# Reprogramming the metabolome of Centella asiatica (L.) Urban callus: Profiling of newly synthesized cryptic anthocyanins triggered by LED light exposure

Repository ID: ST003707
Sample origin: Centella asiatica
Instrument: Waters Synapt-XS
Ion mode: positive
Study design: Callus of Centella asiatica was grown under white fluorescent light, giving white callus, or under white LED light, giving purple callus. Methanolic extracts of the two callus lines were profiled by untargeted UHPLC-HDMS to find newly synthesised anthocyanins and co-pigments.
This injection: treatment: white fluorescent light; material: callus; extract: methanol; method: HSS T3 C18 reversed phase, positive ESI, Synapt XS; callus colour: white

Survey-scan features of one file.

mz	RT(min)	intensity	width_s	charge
280.122	12.37	3.1e2	5	-
507.266	12.38	2.2e2	3	-
194.136	12.42	2.7e2	7	-
535.157	12.42	2.2e2	2	-
224.149	12.42	3.0e2	5	-
351.247	12.43	2.3e2	5	-
280.123	12.46	2.7e2	4	-
359.275	12.47	3.3e2	2	-
187.145	12.48	3.8e2	13	-
248.192	12.49	2.2e2	9	-
224.149	12.50	3.3e2	4	-
359.281	12.51	2.5e2	1	-
337.265	12.51	2.6e2	6	-
171.164	12.52	4.2e2	4	-
174.145	12.52	3.2e2	15	-
250.201	12.54	3.3e2	5	-
224.151	12.55	3.3e2	2	-
214.273	12.55	2.5e2	3	-
229.164	12.55	2.6e2	3	-
171.166	12.56	4.2e2	16	-
224.148	12.56	3.4e2	1	-
354.321	12.57	4.1e2	20	-
248.194	12.57	2.6e2	4	-
359.272	12.57	3.2e2	6	-
187.147	12.57	3.1e2	3	-
332.309	12.57	2.3e2	2	-
165.130	12.58	4.0e2	33	-
199.200	12.59	2.4e2	4	-
198.205	12.60	2.2e2	2	-
376.334	12.62	2.2e2	2	-
280.125	12.62	3.4e2	6	-
359.275	12.63	3.4e2	2	-
248.191	12.64	2.2e2	4	-
297.269	12.66	2.3e2	3	-
240.255	12.66	6.3e2	2	-
342.134	12.68	2.4e2	3	-
280.123	12.68	4.2e2	5	-
255.183	12.69	3.2e2	2	-
248.195	12.70	2.2e2	3	-
224.154	12.70	2.5e2	1	-
297.269	12.71	2.2e2	2	-
187.144	12.71	3.8e2	24	-
319.251	12.71	2.3e2	3	-
297.266	12.73	2.3e2	1	-
199.195	12.74	2.6e2	2	-
229.163	12.74	2.6e2	15	-
224.151	12.74	3.1e2	8	-
359.275	12.79	3.8e2	8	-
337.269	12.79	2.3e2	5	-
280.123	12.79	3.6e2	3	-
297.271	12.84	2.9e2	8	-
354.310	12.84	2.5e2	1	-
280.126	12.84	2.4e2	2	-
354.320	12.86	4.6e2	13	-
351.246	12.86	2.2e2	2	-
194.137	12.87	2.9e2	11	-
171.163	12.89	3.7e2	2	-
248.194	12.91	3.0e2	9	-
230.166	12.91	2.4e2	2	-
174.145	12.92	2.6e2	14	-
342.136	12.95	2.2e2	4	-
297.266	12.96	2.5e2	5	-
158.112	12.96	2.3e2	1	-
194.139	12.96	2.3e2	3	-
194.134	12.96	2.4e2	7	-
199.199	12.97	2.6e2	8	-
225.155	12.97	2.3e2	4	-
354.314	12.98	4.3e2	2	-
337.264	12.99	2.2e2	3	-
224.146	12.99	2.4e2	2	-
437.389	12.99	6.2e2	2	1
456.393	12.99	2.4e2	2	-
319.256	12.99	2.3e2	3	-
437.382	13.00	6.2e2	3	1
455.396	13.00	5.7e2	3	-
743.472	13.00	5.3e2	2	-
229.163	13.00	2.6e2	8	-
496.438	13.00	2.6e2	2	-
409.384	13.00	2.2e2	1	-
438.381	13.00	2.4e2	2	-
744.457	13.00	2.2e2	1	-
166.113	13.01	2.6e2	23	-
359.280	13.01	3.9e2	3	-
280.289	13.02	4.9e2	2	-
359.269	13.02	4.3e2	2	1
280.127	13.02	2.9e2	2	-
279.259	13.02	2.2e2	5	-
224.149	13.03	3.8e2	15	-
229.161	13.03	2.7e2	2	-
298.303	13.03	6.2e2	3	-
174.143	13.05	2.5e2	2	-
583.300	13.05	6.6e2	2	1
187.142	13.05	3.4e2	2	-
297.271	13.05	2.2e2	5	-
248.192	13.07	2.9e2	3	-
318.330	13.07	4.2e2	2	1
280.124	13.07	2.7e2	4	-
370.287	13.08	2.5e2	3	-
187.147	13.08	2.7e2	2	-
359.275	13.10	4.6e2	6	-
174.144	13.10	3.0e2	14	-
206.208	13.10	2.4e2	2	-
165.130	13.12	3.9e2	5	-
194.138	13.12	2.6e2	10	-
174.147	13.13	2.4e2	3	-
248.191	13.13	3.4e2	3	-
477.404	13.13	2.5e2	3	-
248.194	13.15	3.0e2	2	-
224.155	13.15	2.5e2	2	-
297.275	13.15	2.2e2	2	-
280.123	13.16	2.6e2	8	-
158.112	13.16	2.2e2	4	-
354.320	13.17	4.0e2	8	-
199.199	13.18	2.4e2	16	-
242.306	13.20	3.2e2	8	-
166.114	13.20	3.2e2	3	-
194.137	13.20	2.5e2	18	-
158.109	13.21	2.2e2	1	-
248.194	13.22	2.8e2	6	-
280.118	13.22	2.5e2	2	-
230.161	13.22	2.4e2	6	-
166.112	13.22	2.4e2	2	-
354.319	13.25	4.3e2	5	-
165.127	13.25	2.7e2	3	-
187.144	13.26	3.9e2	44	-
174.146	13.26	2.6e2	7	-
354.328	13.27	2.9e2	2	-
242.308	13.32	2.9e2	5	-
280.122	13.32	3.1e2	8	-
224.155	13.32	2.4e2	3	-
248.193	13.34	3.2e2	7	-
224.149	13.36	2.9e2	6	-
174.144	13.36	2.4e2	4	-
297.267	13.37	2.8e2	2	-
337.265	13.37	2.7e2	8	-
225.157	13.38	2.2e2	4	-
256.324	13.38	2.8e2	2	-
337.260	13.39	3.2e2	2	-
354.317	13.39	4.9e2	3	-
297.271	13.40	2.7e2	7	-
359.274	13.40	4.4e2	20	-
166.115	13.41	2.6e2	11	-
354.321	13.42	4.1e2	3	-
224.152	13.43	3.2e2	20	-
199.199	13.44	2.6e2	10	-
304.324	13.46	2.8e2	2	-
225.157	13.46	2.3e2	8	-
229.164	13.47	3.2e2	5	-
280.121	13.47	2.2e2	3	-
158.111	13.48	3.1e2	8	-
342.139	13.48	2.2e2	6	-
319.255	13.49	2.7e2	4	-
187.147	13.50	2.8e2	5	-
449.310	13.50	2.2e2	8	-
194.137	13.51	2.4e2	8	-
280.124	13.52	3.0e2	8	-
224.146	13.52	2.9e2	2	-
393.323	13.52	7.0e2	2	-
158.172	13.52	2.2e2	3	-
394.323	13.53	3.1e2	1	-
280.127	13.54	2.2e2	1	-
199.201	13.55	2.3e2	1	-
359.274	13.55	4.3e2	5	1
335.255	13.55	2.4e2	3	-
283.293	13.55	2.2e2	1	-
280.124	13.57	2.6e2	4	-
301.102	13.57	2.4e2	5	-
242.307	13.57	2.7e2	17	-
342.135	13.58	3.3e2	5	-
166.117	13.59	2.4e2	2	-
337.270	13.60	2.4e2	3	-
206.161	13.60	2.2e2	5	-
229.163	13.61	3.1e2	5	-
230.163	13.61	2.5e2	3	-
194.134	13.61	2.3e2	3	-
174.145	13.61	3.0e2	24	-
166.113	13.61	2.5e2	9	-
297.268	13.63	2.4e2	4	-
423.241	13.63	4.1e2	2	1
280.123	13.63	2.7e2	1	-
268.289	13.64	2.9e2	2	-
297.275	13.65	2.5e2	3	-
457.442	13.68	4.4e2	3	-
359.274	13.68	4.0e2	7	-
354.318	13.71	6.0e2	34	-
230.164	13.71	2.4e2	5	-
280.120	13.71	3.4e2	3	-
694.461	13.71	3.0e2	3	-
353.304	13.72	5.6e2	1	-
342.138	13.73	2.2e2	2	-
229.166	13.74	3.1e2	5	-
359.278	13.75	4.6e2	2	-
283.293	13.77	2.3e2	4	-
359.274	13.77	4.2e2	7	-
229.162	13.77	3.1e2	10	-
575.564	13.78	2.6e2	7	-
166.113	13.79	3.1e2	6	-
199.199	13.79	2.8e2	21	-
335.249	13.79	3.4e2	3	-
165.130	13.79	4.3e2	44	-
297.271	13.80	2.6e2	6	-
174.146	13.81	2.8e2	6	-
187.146	13.81	3.1e2	2	-
337.266	13.82	2.4e2	8	-
319.254	13.82	2.2e2	2	-
224.154	13.82	2.5e2	2	-
194.136	13.82	2.4e2	10	-
575.554	13.82	2.2e2	1	-
174.142	13.84	3.4e2	1	-
158.168	13.84	2.5e2	5	-
224.149	13.84	2.9e2	2	-
158.113	13.86	2.3e2	2	-
319.254	13.86	2.3e2	3	-
280.124	13.87	3.8e2	8	-
575.552	13.87	2.7e2	3	-
230.164	13.87	2.3e2	2	-
281.270	13.87	2.3e2	6	-
301.105	13.87	2.2e2	3	-
224.152	13.87	2.6e2	2	-
283.288	13.87	2.2e2	7	-
699.425	13.88	4.8e2	2	1
288.281	13.88	3.7e2	2	-
518.375	13.89	5.2e2	3	1
403.396	13.90	4.0e2	2	-
242.308	13.90	2.7e2	4	-
170.114	13.92	3.4e2	4	-
283.287	13.95	2.3e2	2	-
229.168	13.95	3.5e2	2	-
342.132	13.95	2.6e2	10	-
187.145	13.95	4.0e2	8	-
249.205	13.95	3.0e2	3	-
229.162	13.97	3.0e2	6	-
224.151	13.97	3.0e2	5	-
166.114	13.98	3.2e2	16	-
280.125	13.98	4.0e2	1	-
187.145	13.98	3.9e2	11	-
575.559	13.98	2.8e2	6	-
342.137	13.98	2.6e2	3	-
171.164	13.99	3.0e2	2	-
284.358	14.01	3.1e2	2	-
242.306	14.02	2.4e2	3	-
224.151	14.03	2.5e2	2	-
575.571	14.03	2.5e2	3	-
656.464	14.04	2.6e2	2	1
518.374	14.04	4.9e2	3	-
354.316	14.04	4.8e2	6	-
242.316	14.04	2.2e2	1	-
224.147	14.05	3.1e2	1	-
354.320	14.06	5.2e2	2	-
359.283	14.06	4.1e2	3	-
342.133	14.08	3.4e2	6	-
575.554	14.08	3.3e2	2	-
230.164	14.08	3.0e2	7	-
337.267	14.08	3.0e2	6	-
165.131	14.09	4.0e2	3	-
242.306	14.09	3.2e2	2	-
267.291	14.10	2.2e2	7	-
230.161	14.10	2.9e2	2	-
332.310	14.10	6.0e2	2	-
359.274	14.10	5.4e2	18	-
283.288	14.10	3.6e2	1	-
449.797	14.10	2.2e2	2	-
471.818	14.11	2.4e2	2	-
575.562	14.12	3.0e2	3	-
354.317	14.13	6.1e2	6	-
359.271	14.13	5.2e2	4	-
225.156	14.13	2.3e2	10	-
224.152	14.14	3.0e2	13	-
342.140	14.15	2.2e2	2	-
267.296	14.15	2.4e2	6	-
166.110	14.16	3.1e2	1	-
702.487	14.17	2.4e2	1	-
199.198	14.17	2.3e2	5	-
696.483	14.17	6.5e2	3	1
696.470	14.18	6.0e2	3	1
174.145	14.18	3.2e2	21	-
661.448	14.18	2.6e2	3	-
661.439	14.18	2.7e2	3	-
337.303	14.18	4.6e2	2	-
575.558	14.18	3.5e2	5	-
499.368	14.18	2.4e2	2	-
229.163	14.19	3.8e2	11	-
487.394	14.20	3.2e2	3	-
230.161	14.21	2.2e2	8	-
358.404	14.21	2.5e2	3	-
486.387	14.21	7.7e2	2	-
530.418	14.21	3.6e2	3	1
297.268	14.21	2.7e2	11	-
508.431	14.22	4.2e2	3	1
530.413	14.22	3.8e2	3	1
225.156	14.22	3.0e2	2	-
187.142	14.23	3.1e2	3	-
319.255	14.23	2.2e2	8	-
224.169	14.23	2.2e2	2	-
199.201	14.24	2.2e2	2	-
478.337	14.24	7.2e2	2	1
217.127	14.24	2.4e2	11	-
359.276	14.24	6.1e2	10	-
354.321	14.25	5.3e2	2	-
174.145	14.25	3.9e2	5	-
280.123	14.25	3.8e2	2	-
207.144	14.25	2.4e2	5	-
342.133	14.26	2.9e2	6	-
187.144	14.26	3.6e2	16	-
166.114	14.26	3.4e2	8	-
158.111	14.27	2.3e2	2	-
355.315	14.27	4.1e2	4	-
224.149	14.29	3.3e2	11	-
326.409	14.30	2.2e2	2	-
575.558	14.31	3.9e2	2	-
225.156	14.31	2.7e2	10	-
301.099	14.31	2.2e2	5	-
281.274	14.32	2.6e2	4	-
242.306	14.33	2.7e2	4	-
230.160	14.33	2.5e2	2	-
359.272	14.33	5.8e2	2	-
696.506	14.34	2.5e2	2	1
696.485	14.34	4.1e2	2	1
297.264	14.34	2.8e2	1	-
355.318	14.35	5.0e2	3	-
217.128	14.35	2.4e2	7	-
337.261	14.35	2.9e2	5	-
281.275	14.36	2.4e2	3	-
229.162	14.37	3.2e2	7	-
194.134	14.37	2.4e2	5	-
158.111	14.37	2.3e2	4	-
207.144	14.39	2.2e2	2	-
174.143	14.39	3.0e2	6	-
206.161	14.39	2.6e2	2	-
301.100	14.39	2.2e2	5	-
478.338	14.40	6.3e2	2	-
537.355	14.40	5.2e2	3	-
353.301	14.40	2.9e2	3	-
230.163	14.40	3.4e2	19	-
229.163	14.41	3.5e2	4	-
170.114	14.42	2.4e2	14	-
165.129	14.43	5.6e2	40	-
224.153	14.44	2.4e2	3	-
267.294	14.45	3.5e2	14	-
280.124	14.45	2.8e2	5	-
187.145	14.46	3.4e2	8	-
301.101	14.46	2.7e2	10	-
171.166	14.47	4.8e2	113	-
199.200	14.47	2.6e2	9	-
575.559	14.47	4.2e2	10	-
229.164	14.47	3.0e2	3	-
242.305	14.50	2.4e2	3	-
224.150	14.50	2.7e2	1	-
219.215	14.50	2.4e2	2	-
225.155	14.50	2.3e2	3	-
241.201	14.51	3.3e2	2	-
575.570	14.51	3.2e2	2	-
217.126	14.51	2.4e2	11	-
194.135	14.51	2.4e2	5	-
281.277	14.52	2.3e2	2	-
280.119	14.52	2.5e2	4	-
199.201	14.52	2.5e2	2	-
399.395	14.53	4.6e2	3	-
342.133	14.53	3.1e2	6	-
537.358	14.53	2.4e2	2	-
542.379	14.54	4.4e2	2	-
280.132	14.54	2.3e2	2	-
229.165	14.55	3.4e2	2	-
543.379	14.55	2.2e2	3	-
440.295	14.58	2.5e2	1	-
709.553	14.58	2.4e2	2	-
259.189	14.59	2.5e2	2	-
283.291	14.59	2.3e2	4	-
242.309	14.59	2.3e2	3	-
399.260	14.59	2.9e2	2	-
267.290	14.59	2.4e2	5	-
319.259	14.60	2.2e2	5	-
327.107	14.61	5.8e2	2	-
576.564	14.61	2.2e2	5	-
242.306	14.61	2.6e2	5	-
199.202	14.62	2.2e2	2	-
575.563	14.62	4.6e2	3	-
280.120	14.64	2.6e2	1	-
709.541	14.65	2.8e2	16	-
229.160	14.65	2.8e2	3	-
224.149	14.66	2.7e2	8	-
337.270	14.66	2.3e2	4	-
280.123	14.66	3.1e2	3	-
709.548	14.67	2.9e2	7	-
281.273	14.67	2.6e2	13	-
199.200	14.68	2.5e2	7	-
709.531	14.68	2.8e2	3	-
242.307	14.69	3.0e2	7	-
170.113	14.69	2.4e2	17	-
174.142	14.70	3.1e2	2	-
280.126	14.70	2.3e2	2	-
576.574	14.70	2.2e2	3	-
319.253	14.71	3.6e2	8	-
342.134	14.71	3.4e2	7	-
297.275	14.72	3.1e2	2	-
230.164	14.72	3.0e2	3	-
267.295	14.72	2.6e2	7	-
470.354	14.74	3.6e2	3	1
426.321	14.74	5.1e2	3	-
382.292	14.74	2.3e2	2	-
